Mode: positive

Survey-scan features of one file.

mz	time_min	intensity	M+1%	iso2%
102.070	16.62	1.4e1	-	-
617.574	16.63	1.2e1	-	-
663.480	16.63	1.1e1	-	-
492.456	16.63	9.1e0	-	-
644.619	16.63	1.9e1	-	-
110.018	16.63	1.3e1	-	-
618.586	16.64	2.4e1	-	-
631.610	16.64	1.3e1	-	-
556.579	16.64	1.2e1	-	-
158.968	16.64	1.0e1	-	-
704.697	16.64	9.1e0	-	-
481.455	16.65	1.0e1	-	-
525.513	16.65	9.1e0	-	-
638.661	16.66	1.3e1	-	-
554.574	16.66	1.3e1	-	-
570.597	16.66	1.1e1	-	-
597.622	16.66	1.1e1	-	-
140.998	16.66	9.6e0	-	-
112.522	16.66	4.1e0	-	-
124.088	16.67	1.4e1	-	-
670.630	16.67	9.1e0	-	-
550.529	16.68	1.7e1	-	-
634.624	16.68	2.9e1	-	-
702.693	16.68	1.0e1	-	-
537.515	16.68	9.4e0	-	-
603.557	16.69	1.1e1	-	-
112.087	16.70	1.6e1	-	-
124.083	16.70	9.5e0	-	-
103.957	16.71	2.7e1	-	-
590.570	16.71	2.6e1	-	-
649.646	16.71	1.5e1	-	-
149.933	16.71	1.3e1	-	-
568.596	16.72	1.9e1	-	-
170.100	16.72	1.6e1	-	-
596.625	16.73	2.4e1	-	-
103.960	16.73	2.3e1	-	-
359.245	16.73	1.6e1	-	-
707.510	16.73	1.1e1	-	-
654.588	16.73	9.6e0	-	-
578.554	16.74	2.2e1	-	-
112.015	16.74	2.1e1	-	-
576.551	16.74	1.7e1	-	-
482.462	16.74	1.2e1	-	-
618.600	16.74	2.8e1	-	-
550.537	16.74	2.4e1	-	-
184.991	16.74	1.6e1	-	-
702.693	16.74	1.0e1	-	-
569.589	16.74	7.1e0	-	-
567.561	16.75	1.8e1	-	-
105.957	16.75	1.6e1	-	-
614.590	16.75	9.1e0	-	-
149.027	16.76	2.2e1	-	-
139.992	16.76	1.6e1	-	-
553.554	16.76	1.1e1	-	-
623.637	16.76	1.0e1	-	-
580.582	16.77	3.2e1	-	-
632.603	16.78	2.1e1	-	-
355.278	16.78	1.7e1	-	-
429.301	16.78	6.1e0	-	-
147.931	16.79	1.6e1	-	-
595.617	16.79	1.3e1	-	-
593.585	16.79	2.2e1	-	-
554.571	16.79	2.0e1	-	-
634.614	16.79	2.0e1	-	-
359.254	16.79	1.7e1	-	-
508.486	16.79	1.6e1	-	-
633.614	16.79	1.5e1	-	-
217.108	16.80	3.1e1	-	-
548.519	16.80	2.4e1	-	-
676.670	16.80	1.6e1	-	-
535.493	16.80	1.5e1	-	-
690.681	16.80	1.3e1	-	-
649.658	16.80	1.2e1	-	-
143.958	16.80	1.1e1	-	-
592.583	16.81	3.1e1	-	-
582.593	16.81	2.6e1	-	-
716.713	16.81	7.1e0	-	-
550.181	16.83	3.2e1	-	-
182.196	16.83	3.0e1	-	-
620.609	16.83	2.7e1	-	-
550.527	16.83	2.6e1	-	-
534.509	16.83	1.7e1	-	-
591.562	16.83	1.5e1	-	-
544.119	16.83	1.1e1	-	-
419.294	16.83	8.1e0	-	-
542.465	16.83	6.6e0	-	-
541.118	16.84	3.6e1	-	-
622.619	16.84	3.1e1	-	-
524.516	16.84	2.1e1	-	-
540.148	16.84	1.7e1	-	-
677.661	16.84	8.6e0	-	-
576.555	16.84	2.5e1	-	-
759.222	16.84	1.4e1	-	-
636.637	16.85	3.1e1	-	-
103.956	16.85	2.0e1	-	-
533.478	16.85	1.3e1	-	-
678.686	16.85	1.3e1	-	-
598.630	16.85	1.2e1	-	-
146.983	16.86	3.7e1	-	-
651.662	16.86	1.1e1	-	-
